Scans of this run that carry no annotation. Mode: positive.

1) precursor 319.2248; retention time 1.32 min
139.8236:7.5,
146.0047:6.5,
147.9544:6.3,
162.9724:100.0,
164.9752:8.9,
180.9837:31.0,
240.9870:66.6,
242.9798:12.5,
258.9979:8.9,
319.2216:29.1

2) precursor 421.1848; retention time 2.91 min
219.0628:9.3,
317.1396:8.6,
373.1323:7.9,
375.1415:21.2,
377.1602:8.2,
401.1468:7.9,
403.1722:14.7,
405.1840:13.1,
419.1676:40.7,
421.1843:100.0

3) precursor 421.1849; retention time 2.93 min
303.1229:6.9,
317.1330:11.6,
361.1547:6.6,
375.1425:16.5,
387.1759:11.2,
403.1740:8.5,
404.1796:6.9,
405.1933:6.9,
419.1667:32.9,
421.1825:100.0

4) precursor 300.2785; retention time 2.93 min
140.1443:11.9,
162.9758:5.9,
189.0441:4.8,
197.1246:4.7,
209.1510:6.2,
219.1058:4.1,
224.1090:4.4,
245.0925:5.4,
264.2386:4.1,
300.2785:100.0

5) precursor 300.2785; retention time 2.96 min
82.0163:7.4,
154.0262:7.9,
162.0626:7.6,
195.0369:7.7,
211.1212:9.6,
221.1184:8.4,
223.1920:7.9,
235.1680:8.4,
264.2315:8.4,
300.2781:100.0

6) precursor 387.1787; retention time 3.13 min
107.0460:2.8,
173.1330:2.6,
219.1007:3.4,
315.1976:5.0,
343.1436:3.5,
367.2080:2.8,
369.1632:3.8,
371.1823:7.0,
385.1607:8.3,
387.1778:100.0

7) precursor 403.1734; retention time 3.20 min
163.0787:12.3,
205.0837:18.3,
261.1093:12.9,
299.1245:37.4,
301.1442:15.1,
357.1298:52.2,
359.1456:18.6,
371.1791:16.4,
385.1594:14.1,
403.1716:100.0

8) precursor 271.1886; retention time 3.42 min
113.0566:6.2,
124.1270:6.4,
156.9551:6.2,
181.1242:7.2,
195.1704:6.1,
249.1850:6.4,
269.0807:5.8,
269.1297:10.9,
269.2177:6.0,
271.1895:100.0

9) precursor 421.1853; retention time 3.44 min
151.0377:35.4,
191.0698:39.0,
206.0872:30.2,
211.0569:31.5,
221.1161:100.0,
277.1084:29.5,
339.1942:40.6,
387.1755:46.6,
389.1937:33.1,
421.1807:46.9

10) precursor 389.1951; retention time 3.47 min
285.1479:13.1,
287.1605:14.7,
303.1172:16.0,
305.1375:13.9,
327.1925:11.9,
341.1360:22.3,
343.1520:31.5,
373.2049:12.8,
387.1784:62.2,
389.1912:100.0

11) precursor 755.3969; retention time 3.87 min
191.0653:13.1,
215.1068:6.4,
231.0967:18.5,
285.1444:6.7,
325.1359:7.9,
343.1552:6.2,
389.1951:100.0,
390.1966:22.6,
391.2014:7.7,
411.1773:8.9

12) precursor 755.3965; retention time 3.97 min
151.0366:12.2,
191.0667:14.4,
239.1097:6.9,
287.1276:7.1,
303.1193:10.5,
343.1519:14.0,
355.1892:8.8,
389.1949:100.0,
390.1947:23.3,
391.2105:16.8

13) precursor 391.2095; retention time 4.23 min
151.0364:28.5,
191.0667:100.0,
245.1135:28.5,
247.1297:30.2,
263.0899:41.9,
285.1454:24.1,
303.1183:39.0,
355.1863:41.7,
357.2052:30.2,
391.2082:49.3

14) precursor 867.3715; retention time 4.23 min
244.0932:8.4,
253.1784:10.3,
303.0276:8.7,
372.9304:8.6,
414.1971:8.7,
437.1948:20.4,
453.1687:100.0,
454.1694:26.0,
455.1710:30.5,
456.1761:12.0

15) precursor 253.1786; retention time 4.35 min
95.0846:10.0,
123.1169:7.5,
141.0973:4.5,
149.0968:5.1,
153.1312:4.6,
166.0805:5.4,
237.1500:4.5,
251.1651:13.4,
251.2025:6.8,
253.1775:100.0

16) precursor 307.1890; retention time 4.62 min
121.0288:8.6,
199.1219:8.2,
205.0851:8.8,
206.1284:100.0,
207.1309:25.3,
217.0811:10.5,
247.1321:14.1,
289.1853:8.9,
305.1653:18.7,
307.1882:25.4

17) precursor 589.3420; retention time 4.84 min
131.0850:8.2,
178.0983:11.4,
207.0996:21.0,
247.1296:20.7,
285.1443:7.7,
289.1812:9.4,
303.1593:12.2,
307.1887:100.0,
308.1946:14.9,
330.1783:10.0

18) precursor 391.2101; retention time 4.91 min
151.0345:17.1,
191.0678:23.1,
233.1137:17.9,
245.0770:20.9,
263.0886:100.0,
287.1634:29.3,
303.1208:19.4,
357.2037:42.4,
359.2204:18.4,
391.2129:29.9

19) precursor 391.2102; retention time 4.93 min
191.0663:31.7,
245.0787:55.2,
245.1163:22.2,
246.0830:22.1,
263.0873:100.0,
287.1620:40.8,
303.1191:23.0,
305.1349:19.7,
357.2047:64.2,
391.2105:24.0

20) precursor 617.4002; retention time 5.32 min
165.0507:21.4,
203.0649:9.8,
245.1099:11.3,
309.2042:60.8,
310.2085:12.2,
313.1754:14.4,
314.1808:9.8,
331.1864:100.0,
332.1894:12.6,
333.1674:9.9

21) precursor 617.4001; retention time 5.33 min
165.0538:16.8,
195.1485:6.1,
215.1021:5.9,
245.1127:7.7,
257.1132:15.4,
309.2059:23.3,
310.2102:6.5,
313.1727:8.8,
331.1857:100.0,
332.1920:14.9

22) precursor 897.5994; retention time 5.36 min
239.0944:48.2,
257.1054:75.1,
275.1162:78.2,
307.1580:63.9,
325.1685:98.6,
343.1786:53.9,
439.2337:24.2,
507.3004:27.4,
611.3821:100.0,
612.3878:28.7

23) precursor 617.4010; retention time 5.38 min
131.0082:4.3,
243.0980:6.1,
245.1137:5.7,
257.1131:12.5,
309.2008:15.5,
310.2042:5.5,
313.1769:11.8,
329.1692:5.9,
331.1861:100.0,
332.1898:22.7

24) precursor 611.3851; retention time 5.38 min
239.0954:56.4,
257.1059:100.0,
275.1169:45.6,
307.1580:58.6,
308.1622:20.1,
325.1690:63.1,
326.1689:26.8,
343.1786:57.6,
344.1826:25.5,
439.2403:18.3

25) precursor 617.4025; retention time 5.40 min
202.0956:6.1,
243.0985:5.0,
245.1096:9.8,
257.1113:13.2,
309.2022:11.5,
313.1745:8.3,
314.1846:4.2,
331.1859:100.0,
332.1894:21.4,
333.2003:5.9

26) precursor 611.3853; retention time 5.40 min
211.0663:20.1,
229.0717:18.5,
239.0949:85.5,
257.1077:100.0,
275.1165:91.2,
307.1572:44.5,
308.1614:23.2,
325.1690:82.6,
326.1747:18.0,
343.1760:39.7

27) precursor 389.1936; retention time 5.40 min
121.0600:5.1,
194.1314:7.9,
235.1314:20.0,
263.0929:5.3,
285.1391:6.4,
303.1233:6.9,
304.1234:5.2,
309.2037:100.0,
310.2082:18.6,
311.2078:6.5

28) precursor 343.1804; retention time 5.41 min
105.0721:7.8,
144.9940:9.4,
169.1002:8.6,
208.1302:8.0,
240.2280:9.4,
258.0916:8.2,
300.0932:9.9,
323.1908:16.2,
325.1653:11.9,
341.2061:100.0

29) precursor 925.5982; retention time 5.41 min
245.1124:16.1,
257.1128:14.0,
313.1744:37.5,
331.1866:68.8,
353.1692:50.7,
639.3818:100.0,
640.3845:49.2,
641.3931:13.2,
922.0104:47.8,
923.0242:18.2

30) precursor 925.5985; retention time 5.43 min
257.1131:22.1,
313.1758:61.1,
331.1850:25.1,
353.1705:52.8,
354.1691:22.7,
639.3812:100.0,
640.3871:22.2,
641.3912:15.0,
922.0131:58.3,
923.0123:29.6

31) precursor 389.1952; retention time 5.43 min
161.8575:3.8,
165.0475:5.4,
212.0796:4.3,
235.1293:23.7,
236.1287:8.0,
237.1439:3.9,
291.1923:4.1,
309.2030:100.0,
310.2059:30.0,
311.2037:4.5

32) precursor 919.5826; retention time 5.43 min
257.1065:42.3,
307.1571:43.1,
313.1739:52.5,
325.1676:40.7,
329.1434:38.9,
347.1546:36.8,
353.1744:51.2,
530.2857:44.7,
633.3607:100.0,
639.3839:75.0

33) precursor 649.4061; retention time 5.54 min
331.1884:9.6,
334.2120:11.8,
335.1904:10.9,
341.2091:39.1,
342.2120:20.2,
363.1220:9.8,
363.1891:100.0,
364.1899:12.8,
367.2104:11.8,
380.1855:10.7

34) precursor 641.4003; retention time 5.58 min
207.0990:32.7,
229.0794:25.0,
313.1772:20.7,
315.1901:19.4,
331.1862:43.8,
333.2030:100.0,
353.1624:25.2,
355.1829:36.2,
356.1866:18.4,
357.2014:56.7

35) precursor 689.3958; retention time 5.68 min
310.1544:12.1,
311.1630:42.7,
321.1311:9.6,
339.1859:23.4,
340.1990:9.9,
357.2051:100.0,
358.2066:21.9,
359.2203:9.1,
361.1754:10.8,
379.1871:44.6

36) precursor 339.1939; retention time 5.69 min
133.1002:5.8,
153.0254:5.8,
220.1874:7.0,
237.0980:7.2,
237.8556:5.7,
244.1027:5.7,
295.1388:7.3,
320.7625:6.5,
323.1951:35.8,
339.1920:100.0

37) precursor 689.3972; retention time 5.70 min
311.1629:59.0,
312.1674:8.1,
333.1399:8.6,
334.1502:6.5,
339.1956:11.5,
357.2043:100.0,
358.2065:28.7,
373.1716:11.8,
379.1873:18.0,
380.1947:15.1

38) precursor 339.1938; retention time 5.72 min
161.1267:2.5,
221.1364:2.7,
256.8143:2.5,
277.1787:5.2,
281.1928:3.3,
301.2164:3.4,
319.2256:2.8,
323.1965:21.4,
324.2002:2.7,
339.1936:100.0

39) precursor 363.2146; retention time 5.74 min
121.0990:5.7,
195.1035:6.3,
195.1087:5.8,
230.1408:5.7,
251.0863:6.6,
343.2214:6.5,
344.1918:5.8,
361.1783:8.6,
361.2348:8.9,
363.2117:100.0

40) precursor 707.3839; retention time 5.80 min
97.9171:4.8,
277.1081:5.2,
293.1046:5.5,
355.1516:5.3,
363.2144:100.0,
364.2166:25.6,
365.2186:11.1,
371.1747:5.2,
374.1696:5.0,
375.1789:5.2

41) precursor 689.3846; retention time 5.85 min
190.0973:4.8,
230.1275:7.0,
271.1312:34.7,
272.1323:7.3,
275.0958:4.5,
339.1912:21.8,
340.1936:5.7,
357.2045:100.0,
358.2080:20.7,
379.1844:11.4

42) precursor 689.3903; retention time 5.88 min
207.0980:5.9,
231.0985:14.2,
271.1309:44.4,
272.1340:9.3,
339.1927:13.9,
355.1601:6.7,
357.2036:100.0,
358.2079:23.5,
361.1761:11.2,
379.1837:7.2

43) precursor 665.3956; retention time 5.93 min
173.0941:10.7,
205.0822:28.7,
231.0999:23.2,
271.1300:12.1,
331.1881:15.0,
333.2055:30.5,
334.2065:13.5,
339.1923:17.6,
357.2033:100.0,
358.2064:17.3

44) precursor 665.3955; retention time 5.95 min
203.0664:22.9,
205.0820:30.1,
231.0999:34.7,
253.0763:16.9,
331.1902:19.9,
333.2047:48.4,
334.2056:22.4,
339.1953:27.4,
357.2037:100.0,
358.2072:27.1

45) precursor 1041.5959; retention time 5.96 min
235.0629:24.4,
253.0802:27.7,
355.1572:100.0,
356.1585:24.3,
371.1595:14.2,
373.1671:55.0,
374.1677:17.6,
379.1845:15.2,
551.2615:14.6,
552.2710:14.9

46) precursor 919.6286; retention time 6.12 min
239.0971:11.3,
307.1470:10.6,
383.2203:10.6,
421.2997:10.6,
471.3063:100.0,
472.3078:25.5,
587.2968:16.8,
624.2923:12.7,
739.7289:10.6,
789.9918:13.5

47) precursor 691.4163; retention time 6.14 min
173.0179:14.5,
191.0680:13.3,
339.1903:8.3,
340.1971:8.6,
357.2030:100.0,
358.2062:18.8,
359.2140:10.6,
361.1716:7.4,
379.1866:13.6,
380.1880:7.5

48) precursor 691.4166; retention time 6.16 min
151.0365:17.3,
173.0199:9.1,
191.0691:4.7,
231.0982:5.0,
339.1914:5.9,
357.2039:100.0,
358.2059:24.4,
359.2171:10.6,
379.1863:26.9,
380.1864:4.5

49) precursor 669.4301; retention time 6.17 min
151.0374:26.7,
206.1272:15.6,
247.1304:21.9,
317.2089:15.0,
335.2191:74.4,
336.2228:14.4,
339.1910:12.1,
357.2036:100.0,
358.2068:27.6,
359.2177:14.7

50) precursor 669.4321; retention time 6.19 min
151.0357:23.4,
207.0978:7.3,
247.1292:26.8,
317.2073:12.6,
335.2193:47.0,
336.2221:16.3,
339.1906:13.6,
357.2037:100.0,
358.2056:37.7,
359.2162:20.6

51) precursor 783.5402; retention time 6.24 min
175.1095:5.4,
195.1005:5.7,
207.0989:38.8,
208.1021:6.6,
247.1302:5.1,
317.2087:9.7,
335.2202:100.0,
336.2240:21.1,
471.3091:15.2,
472.3112:4.9

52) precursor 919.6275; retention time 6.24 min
193.1545:4.4,
221.0834:5.2,
413.2666:7.1,
439.2803:9.3,
453.2952:12.2,
454.3024:6.1,
471.3071:100.0,
472.3130:28.5,
473.3169:11.3,
789.9921:11.4

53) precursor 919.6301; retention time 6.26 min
421.2697:7.5,
439.2805:14.0,
453.2934:26.4,
454.2973:12.5,
471.3072:100.0,
472.3101:42.4,
473.3107:7.7,
789.9993:3.7,
790.9904:4.4,
919.6176:4.0

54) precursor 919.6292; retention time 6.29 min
421.2698:7.1,
424.2712:6.3,
439.2784:10.5,
453.2960:33.3,
454.3022:16.6,
471.3067:100.0,
472.3116:25.6,
473.3110:11.7,
588.2673:6.3,
789.9993:7.5

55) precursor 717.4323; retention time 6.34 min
172.0376:13.0,
293.1166:11.4,
299.6867:12.0,
349.1986:10.8,
359.2134:13.4,
363.1947:15.3,
379.1822:12.9,
381.1999:100.0,
382.2024:15.9,
383.2183:11.5

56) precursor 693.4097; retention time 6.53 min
190.1025:8.5,
231.0980:51.2,
232.1005:5.6,
235.0630:4.7,
341.2090:17.7,
359.2189:100.0,
360.2209:11.9,
363.1849:5.8,
381.2089:4.3,
693.4057:7.3

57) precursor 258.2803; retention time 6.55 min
123.0561:5.6,
151.1036:3.6,
167.1673:3.7,
197.0798:4.3,
209.0443:4.0,
219.0989:4.3,
239.9659:4.4,
254.1579:4.2,
256.2995:32.9,
258.2795:100.0

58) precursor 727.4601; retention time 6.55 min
152.0519:8.7,
153.0672:8.9,
317.1510:8.4,
349.2059:12.0,
361.9053:8.3,
389.2667:9.1,
390.2622:9.5,
708.4326:8.6,
725.4230:10.5,
727.4564:100.0

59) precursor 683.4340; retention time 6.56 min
201.0899:15.1,
219.1019:10.7,
231.1002:17.6,
312.1800:12.4,
345.2379:45.1,
359.2198:14.2,
381.2175:10.7,
406.2800:11.1,
418.6893:10.7,
683.4363:100.0

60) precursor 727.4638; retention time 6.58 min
251.1650:9.4,
305.1723:8.5,
319.0748:9.0,
389.2656:17.1,
390.2624:14.0,
406.2035:8.8,
529.3122:9.2,
532.9726:9.4,
667.0204:9.8,
727.4559:100.0

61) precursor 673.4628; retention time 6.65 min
191.0679:42.6,
192.0707:5.0,
235.1307:5.1,
257.1106:3.8,
337.2349:35.0,
338.2387:9.1,
341.2072:9.8,
359.2190:100.0,
360.2216:21.8,
361.2312:8.2

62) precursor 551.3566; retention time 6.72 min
112.0537:7.8,
155.0585:6.0,
171.0669:6.6,
191.9862:7.0,
254.0662:7.1,
262.1461:7.1,
277.2089:6.0,
465.2440:14.6,
528.0043:6.0,
551.3549:100.0

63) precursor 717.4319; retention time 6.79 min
173.0202:13.6,
226.0948:11.6,
341.2125:13.2,
363.1959:11.6,
378.2936:11.5,
381.2002:100.0,
382.2065:15.2,
383.2148:31.4,
384.2212:12.9,
385.2352:17.0

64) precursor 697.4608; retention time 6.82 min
229.0789:22.3,
233.1155:28.6,
343.2242:21.4,
359.2179:76.4,
360.2217:27.4,
361.2359:100.0,
381.1988:18.2,
383.2184:41.3,
384.2163:15.9,
385.2350:15.4

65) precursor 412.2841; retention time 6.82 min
161.1318:12.4,
185.0779:25.9,
207.0977:38.1,
208.1003:15.4,
254.0502:12.0,
291.1247:10.9,
319.2232:15.4,
337.2337:100.0,
338.2356:12.4,
412.2833:14.3

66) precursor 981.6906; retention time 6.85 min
211.0643:39.9,
229.0751:66.5,
335.1885:100.0,
353.2002:61.8,
359.2147:57.9,
371.2096:39.6,
383.1747:35.1,
507.2994:46.4,
508.3014:27.6,
667.4460:66.1

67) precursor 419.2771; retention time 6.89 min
211.0722:11.3,
231.0355:9.7,
251.0863:13.5,
265.1449:10.2,
272.8386:10.6,
290.2016:9.1,
338.2409:12.4,
371.2183:15.0,
385.2368:18.1,
419.2758:100.0

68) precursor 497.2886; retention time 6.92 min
226.9532:3.4,
313.1380:4.9,
314.1413:4.9,
353.1710:4.0,
367.1851:5.9,
381.1996:5.7,
382.2043:4.8,
395.2173:10.6,
410.2368:4.6,
497.2877:100.0

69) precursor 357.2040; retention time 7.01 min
188.0751:12.5,
190.0981:12.7,
191.0698:16.5,
201.0887:19.6,
217.0812:17.3,
246.1236:16.3,
274.1187:27.9,
355.1174:15.0,
355.2788:18.3,
357.2034:100.0

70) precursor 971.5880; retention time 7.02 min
313.1455:3.5,
381.2032:4.1,
382.2114:3.9,
410.2429:6.8,
465.2585:17.5,
497.2867:100.0,
498.2950:32.6,
499.2905:13.9,
500.2900:5.5,
538.3262:4.1

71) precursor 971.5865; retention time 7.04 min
313.1377:6.4,
395.2211:3.7,
407.2125:2.2,
465.2564:10.5,
466.2625:2.6,
479.2799:3.0,
480.2874:2.6,
497.2874:100.0,
498.2910:26.3,
499.2921:9.4

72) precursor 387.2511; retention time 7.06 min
198.9788:9.3,
239.0726:10.6,
255.1425:10.9,
257.1090:17.0,
275.1943:10.2,
285.1482:11.1,
300.2036:16.3,
311.2597:15.2,
340.0761:10.9,
387.2497:100.0

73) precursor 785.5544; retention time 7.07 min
188.9864:7.6,
219.0636:5.9,
303.1212:8.9,
311.2555:100.0,
312.2561:25.6,
389.1696:6.0,
446.1844:6.1,
497.2828:10.8,
498.2831:7.9,
681.3876:6.4

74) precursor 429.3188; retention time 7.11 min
160.9776:8.4,
211.1474:6.5,
237.9231:6.5,
289.0635:6.8,
321.1746:7.0,
326.1496:7.1,
391.1077:7.6,
397.2443:9.0,
410.2049:6.8,
429.3187:100.0

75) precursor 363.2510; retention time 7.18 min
163.0752:10.9,
223.1281:9.6,
234.1556:21.7,
235.1309:100.0,
236.1337:16.3,
275.1608:40.0,
276.1588:20.9,
346.2577:11.1,
361.2317:9.7,
363.2499:46.3

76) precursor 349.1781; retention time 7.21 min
123.1026:5.6,
149.0945:5.2,
166.0934:6.5,
235.1297:20.3,
264.8535:6.0,
265.1471:10.2,
271.1680:5.2,
281.1595:6.8,
347.2492:9.6,
349.1784:100.0

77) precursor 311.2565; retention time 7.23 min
180.0732:5.4,
192.0744:5.0,
217.8958:8.5,
243.0592:7.0,
245.1177:8.3,
293.2682:6.0,
309.1289:5.2,
309.2034:37.3,
309.2649:5.0,
311.2558:100.0

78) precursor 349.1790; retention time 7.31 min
131.0840:14.4,
166.1061:10.2,
201.1689:11.2,
203.1441:9.3,
235.1313:14.1,
306.1885:9.7,
329.2517:17.2,
347.2174:12.9,
347.2579:26.1,
349.1771:100.0

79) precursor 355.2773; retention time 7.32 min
137.0610:44.5,
147.1149:10.8,
161.1341:10.7,
231.1736:10.8,
249.1833:8.2,
277.1798:100.0,
278.1847:15.6,
295.1953:12.6,
323.2207:16.4,
355.2786:17.6

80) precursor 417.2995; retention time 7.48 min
129.0556:2.5,
163.0677:2.7,
202.1413:2.8,
207.1179:2.9,
289.1854:2.5,
387.2364:3.2,
391.1707:2.5,
401.3408:2.7,
415.2281:5.0,
417.2972:100.0

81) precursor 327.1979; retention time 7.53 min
119.0792:4.5,
131.0867:10.3,
174.1006:4.8,
209.1449:6.6,
265.1998:4.8,
285.2764:8.5,
286.3120:4.8,
302.9304:4.8,
325.2710:17.7,
327.1966:100.0

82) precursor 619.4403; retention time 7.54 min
101.0294:9.1,
277.1322:10.2,
278.8947:11.5,
312.2536:10.7,
369.1692:8.9,
377.2306:13.1,
405.3215:9.4,
471.2899:12.0,
577.0773:9.8,
619.4377:100.0

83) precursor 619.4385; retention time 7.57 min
135.0490:7.1,
173.0177:7.2,
178.0249:7.6,
229.1423:7.2,
449.1275:7.1,
450.3178:7.2,
483.9034:8.2,
577.2208:7.1,
584.8536:7.2,
619.4374:100.0

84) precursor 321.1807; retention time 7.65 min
119.0875:7.1,
123.1224:4.6,
136.0857:4.6,
159.1194:7.6,
205.1947:4.3,
217.1648:4.5,
277.1748:7.7,
315.1632:6.1,
319.2240:30.5,
321.1799:100.0

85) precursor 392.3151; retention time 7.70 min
150.0867:5.8,
192.1376:7.8,
220.1684:11.5,
221.1757:42.8,
222.1816:8.5,
236.1620:12.2,
250.1765:17.3,
374.3022:24.2,
375.3070:7.1,
392.3135:100.0

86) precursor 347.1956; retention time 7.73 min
145.0946:8.1,
149.1308:8.3,
173.1042:7.9,
229.2298:9.2,
253.1846:7.9,
254.0722:7.9,
267.1706:10.1,
271.1742:9.4,
345.2401:22.4,
347.1956:100.0

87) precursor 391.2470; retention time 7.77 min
192.1346:1.3,
221.1748:2.0,
233.1761:1.2,
250.1796:1.5,
261.1705:0.9,
262.1781:43.8,
263.1797:5.5,
374.3034:3.9,
375.3057:1.5,
391.2462:100.0

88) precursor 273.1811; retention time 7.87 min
109.1046:5.3,
111.1179:5.8,
211.2020:7.5,
212.2076:11.0,
229.2144:15.1,
230.2204:27.5,
231.2172:6.5,
248.2288:7.8,
271.3181:8.6,
273.1791:100.0

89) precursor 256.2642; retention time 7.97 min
48.0171:3.8,
116.1051:7.4,
121.1010:3.7,
137.0951:4.1,
201.2140:4.1,
212.2621:4.9,
220.1281:3.8,
231.0413:4.3,
254.1545:5.7,
256.2620:100.0

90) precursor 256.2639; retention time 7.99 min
83.9746:5.1,
91.0540:4.4,
133.0979:5.5,
195.0900:4.6,
232.0228:4.4,
237.1164:4.7,
240.1017:4.4,
251.2031:4.6,
256.2629:100.0

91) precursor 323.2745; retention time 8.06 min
121.0989:13.2,
161.1325:18.5,
175.1485:13.9,
185.1345:11.6,
189.1624:13.7,
199.1538:11.6,
213.1617:24.5,
243.1394:9.7,
253.1961:12.5,
323.2730:100.0

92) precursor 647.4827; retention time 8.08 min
331.1887:12.2,
335.1935:8.5,
439.3174:100.0,
439.8106:24.1,
440.3171:25.8,
442.9109:10.7,
447.9263:8.7,
459.8411:9.1,
473.2752:9.3,
644.8981:8.9

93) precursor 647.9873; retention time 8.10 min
121.1033:6.6,
253.9168:5.8,
327.2791:6.2,
399.3159:6.4,
399.3417:7.0,
439.3173:100.0,
439.8194:13.7,
440.3196:30.7,
441.3243:9.9,
457.3364:12.6

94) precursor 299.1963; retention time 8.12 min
97.1052:7.5,
111.0823:5.6,
124.1425:6.6,
124.9666:5.9,
129.0970:6.1,
135.0844:5.6,
137.1311:6.4,
220.2126:13.5,
238.2251:11.2,
299.1964:100.0

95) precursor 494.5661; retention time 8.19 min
144.1446:8.4,
223.1270:9.6,
256.3076:9.6,
295.2005:7.6,
301.2155:9.2,
357.9975:8.8,
415.2880:9.0,
429.1556:8.8,
492.2719:8.2,
494.5642:100.0

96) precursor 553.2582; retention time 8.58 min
226.9550:3.5,
245.1052:2.7,
277.1824:3.1,
309.2159:3.3,
388.4518:2.6,
419.1788:5.9,
441.2378:2.5,
469.2837:2.6,
487.2111:2.6,
553.2571:100.0

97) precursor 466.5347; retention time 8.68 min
189.1645:8.9,
242.2779:8.5,
273.1842:8.5,
287.0202:9.1,
355.2238:7.7,
394.1803:7.9,
421.3085:8.3,
422.3509:7.9,
424.1525:8.7,
466.5327:100.0

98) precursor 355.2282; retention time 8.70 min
191.0827:4.2,
254.1169:4.0,
288.9200:5.6,
313.2906:6.9,
327.2434:4.1,
331.3010:5.1,
332.3024:4.4,
346.3889:4.1,
353.2706:4.6,
355.2284:100.0

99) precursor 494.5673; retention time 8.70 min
161.0914:5.2,
186.1924:5.2,
207.0973:6.2,
242.2747:5.4,
269.1006:5.4,
288.9182:5.8,
326.2361:5.2,
492.1967:5.5,
492.5468:6.0,
494.5654:100.0

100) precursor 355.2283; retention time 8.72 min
117.0722:5.2,
149.0311:7.2,
166.0829:5.4,
220.9310:8.4,
277.1786:5.6,
289.1309:5.4,
294.1784:5.5,
313.2876:5.9,
331.3052:5.9,
355.2288:100.0

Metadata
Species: Cyanobacteria
Acquired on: maXis
Study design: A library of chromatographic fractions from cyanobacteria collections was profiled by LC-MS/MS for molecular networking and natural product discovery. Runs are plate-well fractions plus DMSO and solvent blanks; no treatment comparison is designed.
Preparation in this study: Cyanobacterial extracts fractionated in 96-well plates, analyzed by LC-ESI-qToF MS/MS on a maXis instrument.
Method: LC-ESI-qToF MS/MS, maXis
Data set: Cyanobacteria
